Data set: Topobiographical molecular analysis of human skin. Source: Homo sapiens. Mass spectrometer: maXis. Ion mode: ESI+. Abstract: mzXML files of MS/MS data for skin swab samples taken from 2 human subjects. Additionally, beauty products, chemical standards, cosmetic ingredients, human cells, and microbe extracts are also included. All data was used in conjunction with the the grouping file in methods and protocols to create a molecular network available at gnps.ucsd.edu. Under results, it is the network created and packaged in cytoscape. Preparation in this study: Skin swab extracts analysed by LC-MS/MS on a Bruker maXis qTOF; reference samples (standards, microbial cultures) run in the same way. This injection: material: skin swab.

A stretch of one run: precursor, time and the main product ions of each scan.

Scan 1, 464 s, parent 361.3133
m/z:
163.1772, 151.1906, 105.0992, 164.1823, 133.1703, 107.1354, 163.2104, 106.1028
int:
100, 35, 34, 13, 11, 10, 5, 5

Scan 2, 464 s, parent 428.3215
m/z:
273.1994, 274.2031, 347.3401, 101.1188, 273.3148, 324.3744, 119.1597, 131.1689, 405.4868, 426.5172
int:
100, 35, 27, 21, 21, 18, 17, 17, 17, 17

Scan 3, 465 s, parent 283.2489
m/z:
265.3345, 149.1788, 139.1543, 153.1748, 121.1386, 181.2132, 135.1581, 163.1980, 125.1358, 167.1919, 109.1366, 195.2355, 177.2169, 191.2385, 171.1916, 165.2129, 111.1527, 143.1479, 101.0901, 95.1135, 91.0852, 107.1173, 209.2519, 129.1299, 199.2277, 97.0952, 205.2601, 123.1537, 111.1149, 110.1362, 155.1911, 164.2003, 137.1760, 140.1566, 150.1812, 223.2717
int:
100, 81, 66, 55, 54, 51, 40, 38, 32, 31, 26, 25, 24, 23, 21, 20, 19, 18, 17, 16, 16, 16, 15, 14, 14, 13, 13, 13, 12, 12, 11, 11, 11, 11, 11, 11

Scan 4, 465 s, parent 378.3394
m/z:
151.1434, 361.4436, 133.1263, 362.4459, 145.1453, 339.3974, 321.2033, 337.2109, 152.1548, 341.4166, 143.1162, 129.0274, 179.1641, 191.0898, 333.3835, 111.1489, 113.0276, 339.2894, 355.3022, 199.0601, 241.1538, 117.1251, 131.0432, 269.2527, 271.3254, 340.2881, 157.0365, 158.0348, 266.2204, 337.2760, 359.4260
int:
100, 48, 44, 21, 11, 8, 7, 7, 7, 6, 6, 6, 6, 6, 6, 5, 5, 5, 5, 5, 5, 5, 5, 5, 5, 5, 5, 5, 5, 5, 4

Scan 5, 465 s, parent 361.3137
m/z:
163.1259, 105.0650, 164.1291, 151.1415, 133.1269, 341.4090, 106.0687, 109.1349
int:
100, 30, 19, 15, 11, 9, 7, 5

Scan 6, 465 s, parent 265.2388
m/z:
135.1575, 149.1776, 109.1343, 121.1410, 125.1672, 137.1774, 110.1395, 125.1339, 152.1954, 153.1708, 107.0809, 107.1180, 171.1654, 113.1341, 177.2162, 178.2191, 191.2431, 206.2613, 249.2523, 151.1913, 105.0637, 165.2163, 163.2008, 95.1146, 205.2540
int:
100, 51, 46, 26, 26, 26, 25, 25, 23, 23, 22, 22, 22, 21, 21, 21, 21, 21, 21, 20, 19, 19, 18, 17, 14

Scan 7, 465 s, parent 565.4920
m/z:
283.3512, 529.6640, 547.6807, 284.3544, 135.1575, 548.6850, 213.2503, 530.6678, 171.1899, 227.2703, 309.3752, 153.1736, 199.2306, 185.2117, 157.1700, 121.1390, 143.1497, 149.1791, 107.1188, 109.1342, 209.2546, 195.2339, 123.1541, 223.2730, 181.2135, 139.1556, 163.1988
int:
100, 31, 20, 16, 14, 10, 10, 10, 10, 7, 7, 7, 7, 6, 6, 6, 6, 6, 5, 5, 5, 5, 5, 5, 5, 4, 4

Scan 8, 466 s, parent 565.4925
m/z:
265.2511, 283.2617, 266.2546, 247.2393, 284.2654, 529.4970, 547.5070, 199.1671, 248.2435, 135.1145, 171.1356, 530.4988
int:
100, 51, 21, 18, 11, 10, 9, 6, 5, 4, 4, 4

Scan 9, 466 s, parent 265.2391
m/z:
247.2414, 248.2407, 97.1002, 151.1460, 123.1162, 135.1176, 149.1297, 95.0840, 205.1917, 121.0982, 165.1615, 111.1173, 125.0929, 129.1266, 142.1354, 111.0795, 139.1458, 203.1412, 139.1118, 155.0374, 107.0837, 143.1375, 192.1826, 246.7846, 98.1008, 113.0975, 156.0863, 163.1466, 231.1221, 91.0550, 124.1222, 125.1343, 179.1778, 219.2077, 109.0982, 177.1597
int:
100, 37, 31, 31, 30, 24, 24, 23, 23, 22, 16, 13, 12, 12, 11, 11, 11, 11, 10, 10, 10, 10, 10, 10, 9, 9, 9, 9, 9, 9, 9, 9, 9, 8, 7, 7

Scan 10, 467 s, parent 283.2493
m/z:
247.2407, 265.2511, 149.1311, 135.1168, 153.1264, 139.1102, 121.0997, 163.1469, 167.1406, 177.1621, 248.2449, 95.0836, 181.1571, 125.0947, 109.1001, 97.1001, 191.1772, 97.0634, 195.1727, 209.1872, 107.0832, 165.1613, 129.0904, 115.0736, 123.1159, 125.1313, 151.1472, 111.0811, 137.1302, 171.1375, 185.1512, 199.1687, 111.1154, 205.1937, 139.1458, 266.2555
int:
100, 88, 57, 56, 45, 38, 37, 35, 35, 30, 30, 29, 28, 26, 25, 24, 24, 23, 21, 21, 16, 15, 15, 14, 12, 12, 12, 11, 10, 10, 10, 10, 9, 9, 9, 9

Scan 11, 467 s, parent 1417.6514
m/z:
1413.7640, 1412.7562, 401.2169, 841.4164, 177.0898, 377.2018, 201.1105, 1414.7749, 1041.5327, 1415.7518, 184.1091, 273.1679, 183.0989, 895.4609, 455.2755, 1095.5846, 1145.5488, 745.3336, 799.3875, 800.3864, 1096.5446, 332.1935, 1295.7230, 383.2033, 402.2184, 695.3745, 578.3006, 842.4028, 601.3016, 518.7670, 670.3387, 696.9110, 946.4548, 1072.0834, 105.0324, 204.1228
int:
100, 99, 89, 75, 74, 73, 62, 48, 46, 45, 43, 40, 39, 39, 36, 36, 36, 34, 33, 32, 32, 31, 30, 29, 29, 28, 27, 27, 26, 25, 25, 25, 25, 25, 24, 24

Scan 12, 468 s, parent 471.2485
m/z:
469.3674, 409.3360, 469.2779, 177.1106, 428.2040, 133.0836, 427.1943, 188.1003, 427.3589, 210.1155, 297.2160, 351.7061, 163.0297, 175.1423, 237.2127, 468.3382, 171.0799, 231.2127, 299.2623, 463.3091, 95.0820, 165.1154, 167.0858, 175.0121, 327.1937, 172.1103, 231.0585, 255.2092, 105.0345, 155.1017, 353.3187, 351.1950, 376.3553, 437.2314, 451.3542, 462.3553
int:
100, 83, 83, 81, 79, 76, 76, 64, 64, 62, 62, 62, 60, 60, 60, 60, 57, 57, 57, 57, 55, 55, 55, 55, 55, 52, 52, 52, 50, 50, 50, 48, 48, 48, 48, 48

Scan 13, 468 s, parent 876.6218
m/z:
471.2724, 859.6414, 523.3469, 860.6345, 574.3055, 537.3772, 872.5562, 133.0851, 471.3348, 601.0093, 327.1364, 341.2995, 233.1150, 339.2010, 149.0995, 180.1450, 299.1384, 311.1193, 205.1950, 225.0776, 419.3058, 464.2723, 591.3781, 681.3527, 733.4831, 823.2028, 175.1290, 245.1398, 415.2445, 417.1971, 437.3269, 439.3499, 457.2139, 523.3826, 688.2150, 163.0754
int:
100, 82, 66, 51, 47, 44, 40, 38, 36, 36, 35, 35, 34, 34, 32, 32, 32, 31, 30, 30, 30, 29, 29, 29, 29, 29, 27, 27, 27, 27, 27, 27, 27, 27, 27, 26

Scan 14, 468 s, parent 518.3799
m/z:
245.1366, 227.1264, 313.2728, 483.3641, 177.0899, 484.3691, 314.2725, 105.0328, 481.3445, 228.1293, 246.1377, 243.1217, 375.2357, 485.3782, 147.1155, 125.0953, 107.0849, 199.1232, 178.0914, 171.0979, 478.3384, 109.0619, 100.0758, 109.0996, 189.1223, 254.2135, 313.3184, 481.2586, 123.1163, 174.0887, 321.1013, 483.0504, 133.0989, 155.0719, 155.1041, 162.1323
int:
100, 92, 77, 60, 28, 26, 24, 18, 15, 13, 13, 12, 12, 11, 9, 9, 8, 8, 8, 7, 7, 7, 6, 6, 6, 6, 6, 6, 6, 6, 6, 6, 6, 6, 6, 6

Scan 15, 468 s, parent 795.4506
m/z:
337.1033, 523.2806, 338.1019, 455.2290, 483.3840, 497.2764, 669.3436, 542.3682, 365.1270, 227.1284, 111.0391, 671.3394, 215.1396, 159.1362, 325.1397, 381.2191, 394.2986, 211.9625, 337.1580, 149.0243, 255.2067, 306.2465, 341.2755, 366.1407, 630.3475, 709.4167, 245.0654, 316.9714, 321.2154, 415.2265, 437.2146, 461.2870, 473.3164, 484.3840, 540.8829, 107.0469
int:
100, 65, 49, 47, 45, 37, 35, 34, 30, 29, 28, 28, 27, 25, 25, 25, 25, 23, 23, 22, 22, 22, 22, 22, 22, 22, 21, 21, 21, 21, 21, 20, 20, 20, 20, 19

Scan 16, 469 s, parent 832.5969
m/z:
815.6055, 521.3428, 133.0837, 523.3577, 816.6066, 117.0913, 173.1495, 365.1326, 817.6083, 495.3348, 484.3748, 337.0977, 501.3141, 829.5380, 463.3618, 493.3716, 749.4363, 175.0999, 209.0751, 214.9804, 353.2106, 693.0211, 174.1593, 246.1350, 476.3615, 547.3315, 813.4707, 141.1627, 191.1416, 219.2103, 225.0177, 446.9582, 798.9572, 799.5081, 177.0854, 205.1976
int:
100, 73, 51, 44, 44, 40, 34, 30, 30, 29, 29, 28, 26, 26, 23, 23, 23, 22, 22, 22, 22, 22, 21, 21, 21, 21, 21, 21, 21, 21, 21, 21, 21, 21, 20, 20

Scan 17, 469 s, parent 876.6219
m/z:
523.3635, 603.4786, 339.2140, 321.2066, 859.6295, 874.5649, 133.0844, 471.2672, 537.3854, 873.5388, 101.0606, 158.9831, 465.3159, 196.0127, 357.2230, 255.1080, 521.3306, 202.8633, 299.1347, 339.3113, 415.3130, 478.3466, 505.2882, 165.0667, 177.1130, 473.3807, 555.0910, 97.1048, 181.0987, 210.0793, 337.1010, 367.2083, 421.2169, 578.4480, 323.2100, 340.2232
int:
100, 68, 61, 57, 57, 54, 53, 49, 44, 44, 37, 36, 36, 35, 35, 33, 33, 32, 32, 32, 32, 32, 32, 31, 31, 31, 31, 29, 29, 29, 29, 29, 29, 29, 28, 28

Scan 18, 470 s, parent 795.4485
m/z:
337.1013, 577.2960, 483.3827, 793.5612, 509.3028, 792.5229, 111.0390, 669.3378, 539.4196, 563.3530, 177.0910, 101.0606, 477.2862, 793.5086, 229.1853, 310.1693, 481.3529, 631.3878, 145.1063, 151.0894, 169.1142, 256.0965, 338.1117, 422.3520, 709.4787, 129.0527, 150.0623, 421.2862, 457.2304, 526.3013, 723.4405, 105.0333, 177.1130, 201.1097, 235.2140, 239.2469
int:
100, 97, 64, 52, 49, 46, 41, 36, 35, 34, 31, 30, 30, 30, 27, 27, 26, 26, 24, 23, 23, 23, 23, 23, 23, 22, 22, 22, 22, 22, 22, 21, 21, 21, 21, 21

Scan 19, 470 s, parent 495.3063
m/z:
439.3535, 379.2547, 105.0679, 493.3051, 283.2752, 399.2881, 493.3861, 374.2172, 476.3745, 153.0581, 360.2581, 187.0680, 218.1049, 299.2825, 413.3260, 147.1129, 205.1891, 338.3342, 247.2360, 280.2616, 291.2714, 452.3714, 465.3477, 131.1084, 191.1746, 197.8933, 219.1456, 226.2272, 373.1526, 420.2218, 424.3605, 475.2928, 481.3558, 477.3334
int:
100, 94, 80, 70, 67, 65, 59, 56, 56, 52, 50, 48, 48, 48, 48, 46, 46, 46, 43, 43, 43, 43, 43, 41, 41, 41, 41, 41, 41, 41, 41, 41, 41, 37

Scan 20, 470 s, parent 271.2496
m/z:
153.1267, 135.1144, 103.0730, 117.0891, 163.1476, 139.1096, 187.1689, 101.0601, 109.0991, 251.2359, 97.0987, 123.1146, 145.1174, 167.1436, 149.1313, 161.1361, 219.2110, 177.1623, 233.2262, 131.1048, 195.1690, 125.0913, 181.1566, 95.0853, 191.1767, 111.1187, 121.1002, 178.1675, 235.2379, 129.0899, 105.0676, 97.0637, 209.1857, 205.1811, 89.0600, 195.2062
int:
100, 89, 72, 69, 69, 63, 62, 61, 59, 54, 52, 50, 45, 45, 42, 42, 41, 40, 38, 36, 36, 34, 34, 33, 33, 32, 32, 31, 30, 28, 26, 24, 24, 24, 21, 21

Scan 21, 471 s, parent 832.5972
m/z:
483.3717, 815.5993, 133.0884, 313.2718, 816.6030, 337.0971, 472.2769, 453.3442, 819.2131, 471.2706, 484.3641, 357.3320, 830.5190, 177.1161, 328.1575, 399.1766, 617.2891, 693.3765, 228.1779, 277.1084, 175.1287, 178.1065, 466.3429, 173.1538, 221.1377, 245.1346, 285.1788, 327.2289, 429.3123, 476.3103, 476.4913, 495.3379, 111.1143, 182.9978, 204.0144, 234.0718
int:
100, 93, 58, 51, 50, 43, 43, 40, 40, 39, 38, 35, 35, 34, 34, 33, 31, 31, 30, 30, 29, 29, 29, 28, 28, 28, 28, 28, 28, 28, 28, 28, 26, 26, 26, 26

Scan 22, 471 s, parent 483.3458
m/z:
481.3663, 227.1256, 171.1028, 107.0824, 189.1120, 239.1487, 480.3901, 185.1521, 239.2394, 207.0414, 229.1821, 405.3526, 135.1178, 142.1161, 446.3654, 95.0818, 228.1329, 261.2322, 299.1998, 433.3728, 435.6729, 381.3348, 385.2310, 435.3646, 444.3389, 98.1006, 187.0978, 446.3150, 125.0920, 195.1204, 213.1041, 341.3319, 437.3735, 97.0989, 127.1458, 155.0618
int:
100, 96, 56, 54, 54, 47, 47, 45, 42, 33, 33, 33, 32, 32, 32, 31, 31, 29, 29, 29, 29, 28, 28, 28, 28, 27, 27, 27, 26, 26, 26, 26, 26, 24, 24, 24

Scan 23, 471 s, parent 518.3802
m/z:
483.3648, 227.1265, 245.1379, 313.2710, 484.3690, 177.0856, 485.3741, 246.1395, 295.2580, 498.4111, 251.1381, 481.3706, 213.1709, 109.0991, 241.0460, 115.0764, 155.1410, 321.1115, 267.1808, 390.2224, 451.4835, 453.3357, 143.0158, 373.7825, 420.2093, 441.3475, 464.1173, 228.1313, 309.2909, 144.0162, 161.0251, 453.9116, 463.3210, 478.3463, 503.4839, 516.2557
int:
100, 87, 43, 40, 34, 29, 24, 23, 17, 16, 12, 11, 10, 10, 10, 10, 10, 10, 9, 9, 9, 9, 9, 9, 9, 9, 9, 9, 9, 8, 8, 8, 8, 8, 8, 8

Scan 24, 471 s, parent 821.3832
m/z:
617.2892, 599.2817, 618.2906, 105.0320, 578.3013, 177.0901, 579.3002, 600.2828, 577.3069, 255.1538, 445.2261, 345.1312, 377.1894, 393.2989, 178.0899, 111.0426, 365.1330, 800.4398, 423.1936, 527.2169, 607.3416, 205.0836, 313.2686, 495.3611, 406.2504, 477.2450, 619.3069, 681.2612, 271.1471, 465.3211, 818.5953, 801.4492, 475.3723, 137.0311, 378.1579, 378.1983
int:
100, 75, 50, 41, 40, 37, 34, 29, 23, 21, 21, 20, 20, 20, 18, 18, 16, 16, 15, 15, 15, 15, 14, 14, 14, 13, 13, 13, 12, 12, 12, 12, 12, 11, 11, 11

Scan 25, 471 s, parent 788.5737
m/z:
771.5812, 772.5918, 471.2684, 773.4947, 313.3051, 133.0831, 755.4933, 215.1234, 337.0992, 774.5013, 341.2694, 357.3314, 365.1387, 429.2426, 397.2429, 773.5806, 786.4788, 101.0573, 415.2348, 547.3306, 629.3555, 265.1624, 427.1847, 703.4651, 177.1101, 358.3399, 360.2732, 309.1888, 117.0906, 430.2409, 111.0424, 314.3094, 472.2759, 487.3254, 630.3509, 786.5486
int:
100, 47, 44, 34, 20, 18, 18, 17, 16, 16, 15, 15, 13, 13, 12, 12, 12, 11, 11, 11, 11, 11, 11, 11, 10, 10, 10, 10, 9, 9, 9, 9, 9, 9, 9, 9

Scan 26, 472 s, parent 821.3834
m/z:
599.2808, 617.2885, 177.0890, 600.2854, 105.0314, 578.2993, 618.2912, 441.2119, 111.0417, 201.1113, 223.0907, 579.3013, 183.1008, 601.2806, 445.2367, 399.1836, 255.1540, 378.1956, 241.0998, 478.2579, 481.3641, 545.2343, 800.4416, 106.0331, 527.2158, 471.2776, 178.0874, 313.1583, 337.1055, 377.1946, 137.0331, 495.3608, 801.4551, 205.0808, 577.2971, 681.2632
int:
100, 88, 73, 45, 41, 31, 24, 24, 22, 21, 21, 21, 20, 16, 15, 14, 14, 14, 14, 14, 14, 13, 13, 12, 12, 12, 12, 12, 11, 11, 11, 11, 11, 11, 11, 11

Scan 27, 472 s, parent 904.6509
m/z:
173.1511, 115.1097, 289.2347, 232.1977, 887.6655, 231.1953, 337.1013, 888.6630, 889.8357, 495.3605, 496.3687, 91.0562, 889.6934, 174.1568, 423.3250, 157.1236, 597.4851, 345.2406, 469.3363, 821.4212, 561.4327, 177.0892, 216.1246, 331.1647, 455.3703, 167.0831, 363.1772, 409.3422, 507.3999, 175.0105, 201.1594, 235.1134, 463.8651, 466.1974, 538.4116, 618.3175
int:
100, 57, 50, 38, 38, 37, 31, 31, 30, 27, 27, 25, 25, 24, 24, 23, 23, 22, 22, 22, 21, 20, 20, 20, 20, 19, 19, 19, 19, 18, 18, 18, 18, 18, 18, 18

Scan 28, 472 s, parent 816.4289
m/z:
577.2980, 799.4393, 177.0895, 578.3016, 105.0325, 800.4424, 111.0414, 471.2710, 605.3447, 201.1124, 183.0970, 617.2935, 377.1923, 477.2967, 599.2809, 255.1571, 365.1327, 112.0469, 123.0428, 178.0963, 273.1660, 472.2736, 473.2780, 179.0924, 537.2352, 813.4763, 383.2063, 167.1036, 527.2089, 405.2424, 337.0946, 483.2353, 812.4592
int:
100, 40, 37, 30, 23, 19, 17, 15, 15, 13, 12, 11, 11, 10, 10, 8, 7, 7, 6, 6, 6, 6, 6, 5, 5, 5, 5, 4, 4, 4, 4, 4, 4

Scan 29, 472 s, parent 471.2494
m/z:
455.3710, 217.1423, 213.0712, 456.3741, 239.2386, 313.2706, 300.1982, 469.1942, 261.1032, 427.1926, 139.0917, 177.0894, 109.1012, 147.1226, 165.0820, 201.1284, 425.0899, 469.2416, 141.0895, 121.0644, 469.0721, 121.0907, 172.1140, 235.0189, 468.4204, 469.4081, 225.1371, 284.2900, 297.8157, 127.0742, 156.1457, 202.0910, 299.2551, 315.1794, 331.2878, 435.3206
int:
100, 90, 50, 41, 37, 31, 28, 27, 26, 26, 25, 25, 24, 24, 24, 24, 24, 24, 23, 22, 22, 21, 21, 21, 21, 21, 20, 20, 20, 19, 19, 19, 19, 19, 19, 19

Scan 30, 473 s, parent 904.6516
m/z:
173.1525, 231.1935, 289.2380, 115.1095, 309.2178, 365.1312, 347.2779, 291.2138, 413.1604, 450.3231, 492.3582, 888.6665, 97.0990, 281.2611, 887.6647, 365.2338, 154.0782, 339.3334, 481.3845, 889.6995, 890.5536, 147.0816, 279.0814, 334.2545, 115.0744, 116.1132, 233.1709, 425.3114, 159.1362, 178.0934, 251.1982, 291.2409, 383.3179, 867.5825, 117.0895, 315.2462
int:
100, 74, 60, 31, 27, 23, 22, 19, 19, 19, 19, 19, 18, 18, 18, 18, 16, 16, 16, 16, 16, 16, 16, 16, 15, 15, 15, 15, 14, 14, 14, 14, 14, 14, 14, 14

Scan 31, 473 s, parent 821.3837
m/z:
599.2803, 617.2924, 105.0312, 578.2997, 600.2891, 618.2938, 177.0888, 579.3042, 577.2986, 201.1085, 345.1299, 241.0996, 399.1820, 365.1273, 800.4434, 305.0725, 366.1374, 183.0986, 111.0444, 223.0902, 377.1982, 601.2839, 463.2565, 255.1600, 606.3416, 313.1599, 277.1318, 445.2302, 481.3625, 545.2352, 178.0906, 261.1579, 113.0488, 383.3159, 477.2510, 817.6061
int:
100, 96, 61, 46, 43, 40, 35, 29, 26, 25, 22, 22, 20, 18, 18, 17, 17, 15, 15, 14, 14, 14, 14, 13, 13, 13, 12, 12, 12, 12, 11, 11, 11, 11, 11, 11

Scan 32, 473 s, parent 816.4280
m/z:
577.2979, 177.0885, 578.3035, 105.0320, 799.4365, 800.4436, 605.3417, 111.0441, 377.1942, 579.3069, 599.2802, 617.2888, 477.2475, 123.0427, 477.2916, 129.0556, 201.1090, 337.1015, 378.2001, 295.1935, 255.1581, 485.3163, 183.0982, 345.1309, 478.2903, 109.0992, 383.2074, 401.2122, 659.2805, 139.1128, 378.3575, 314.3185, 398.2362, 580.2930, 659.2349, 163.0723
int:
100, 71, 56, 52, 49, 29, 22, 19, 19, 18, 18, 18, 14, 12, 12, 12, 11, 10, 9, 9, 8, 8, 8, 8, 8, 7, 7, 7, 7, 7, 7, 6, 6, 6, 6, 5

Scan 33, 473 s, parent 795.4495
m/z:
793.5606, 577.2961, 129.0532, 709.4089, 669.3629, 449.3163, 456.2329, 177.0909, 775.5077, 201.1068, 123.0413, 791.5300, 455.2213, 792.5320, 111.0424, 780.5591, 337.1045, 523.2869, 757.4988, 469.2353, 710.4051, 137.0313, 416.2257, 417.2358, 465.3772, 495.2875, 415.2318, 450.3272, 183.0997, 231.0462, 319.2441, 563.3493, 577.3585, 756.4879, 338.1000, 379.1681
int:
100, 84, 83, 51, 45, 43, 43, 41, 39, 34, 30, 30, 28, 28, 28, 28, 25, 25, 25, 24, 24, 24, 24, 23, 23, 23, 22, 22, 21, 21, 20, 20, 20, 20, 20, 20

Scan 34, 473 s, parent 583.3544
m/z:
312.2493, 267.1509, 103.0349, 339.2931, 337.1104, 565.4067, 239.1578, 134.0984, 138.0993, 211.2018, 241.1450, 263.1602, 149.1310, 577.2725, 206.9987, 311.0069, 563.5170, 581.4838, 101.0587, 113.1312, 130.9902, 207.1160, 255.1875, 282.2790, 412.2880, 581.3553, 103.0733, 256.8225, 264.1286, 343.3076, 422.3072, 454.8191, 564.3951, 565.5392, 562.5125, 581.3176
int:
100, 61, 57, 56, 54, 46, 39, 36, 34, 34, 34, 34, 33, 33, 31, 31, 31, 31, 29, 29, 29, 29, 29, 29, 29, 29, 27, 27, 27, 27, 27, 27, 27, 23, 21, 21

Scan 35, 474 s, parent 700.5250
m/z:
683.5288, 337.1017, 684.5303, 338.1049, 357.3337, 685.5392, 177.1105, 459.2725, 313.3047, 221.1364, 133.0846, 353.2120, 265.1608, 225.2542, 117.0905, 397.2438, 309.1884, 639.4991, 339.1069, 358.3369, 460.2749, 177.0882, 269.2818, 314.3119, 205.1427, 604.4397, 463.3998, 441.2669, 385.2246
int:
100, 99, 38, 32, 21, 17, 15, 13, 13, 13, 12, 11, 10, 8, 8, 8, 7, 7, 5, 5, 5, 5, 5, 5, 4, 4, 4, 4, 4

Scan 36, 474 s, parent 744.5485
m/z:
385.2328, 727.5574, 363.2501, 728.5554, 177.1122, 386.2341, 729.5604, 337.1038, 149.0211, 365.1318, 365.2601, 382.1181, 313.3051, 247.1350, 364.2462, 507.4040, 353.2188, 647.4478, 742.5269, 118.0924, 219.1396, 133.0859, 357.3250, 499.3482, 364.2766, 387.2340, 647.6874, 205.1349, 711.4020, 117.0878, 265.1656, 327.7831, 371.2193, 150.0305, 169.1193
int:
100, 32, 19, 17, 14, 14, 11, 10, 9, 8, 8, 8, 8, 7, 7, 6, 6, 6, 6, 5, 5, 5, 5, 5, 5, 5, 5, 5, 5, 4, 4, 4, 4, 4, 4

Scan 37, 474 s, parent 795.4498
m/z:
485.2448, 577.2938, 337.1025, 683.3625, 383.3108, 577.3470, 463.2664, 441.2055, 301.2020, 483.3841, 486.2536, 495.2838, 419.2329, 365.1318, 523.2804, 793.5574, 563.3542, 251.0488, 709.4166, 101.0586, 107.0858, 450.3253, 464.2716, 499.3704, 684.4117, 231.0641, 723.4156, 791.5322, 367.2691, 386.2347, 260.0343, 297.2794, 338.1035, 360.9073, 416.2463, 201.0944
int:
100, 80, 58, 57, 51, 47, 45, 44, 43, 43, 43, 42, 40, 39, 38, 38, 37, 36, 36, 35, 35, 31, 30, 30, 30, 29, 29, 29, 28, 28, 27, 27, 27, 27, 27, 26

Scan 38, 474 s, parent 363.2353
m/z:
149.0216, 163.0725, 164.0771, 265.1407, 121.0241, 151.0957, 150.0231, 243.1048, 106.0355, 149.1552, 167.0304, 99.1145, 161.0932, 105.0306, 361.2365, 107.0353, 174.0884, 133.0823, 167.0084, 122.0354, 165.0778, 327.2866, 329.3147, 361.2703, 321.0928, 247.1275
int:
100, 37, 35, 20, 16, 14, 14, 13, 11, 11, 11, 10, 10, 10, 10, 9, 8, 8, 8, 7, 7, 7, 7, 7, 6, 6

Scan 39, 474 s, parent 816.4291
m/z:
577.2986, 578.2961, 799.4426, 177.0886, 111.0426, 800.4398, 105.0304, 377.1873, 201.1078, 365.1313, 677.4013, 178.0979, 617.2898, 137.0343, 477.2382, 605.3376, 183.1028, 579.3041, 123.0433, 527.2183, 405.2430, 378.3474, 247.0715, 255.1569, 477.2923, 787.5952, 273.1725, 163.0777, 279.1376, 432.2603, 458.3106, 472.2652, 802.4576, 109.0949, 111.0808, 256.1568
int:
100, 40, 34, 31, 22, 21, 16, 14, 12, 11, 10, 10, 9, 9, 9, 9, 8, 8, 7, 7, 7, 6, 6, 6, 6, 6, 6, 6, 6, 6, 6, 6, 6, 5, 5, 5

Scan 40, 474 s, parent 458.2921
m/z:
361.3278, 151.0950, 362.3322, 363.3353, 133.0854, 141.1107, 149.0233, 378.3602, 152.0966, 299.2938, 323.2504, 425.3372, 279.2227
int:
100, 25, 24, 7, 6, 6, 6, 6, 5, 5, 5, 5, 5
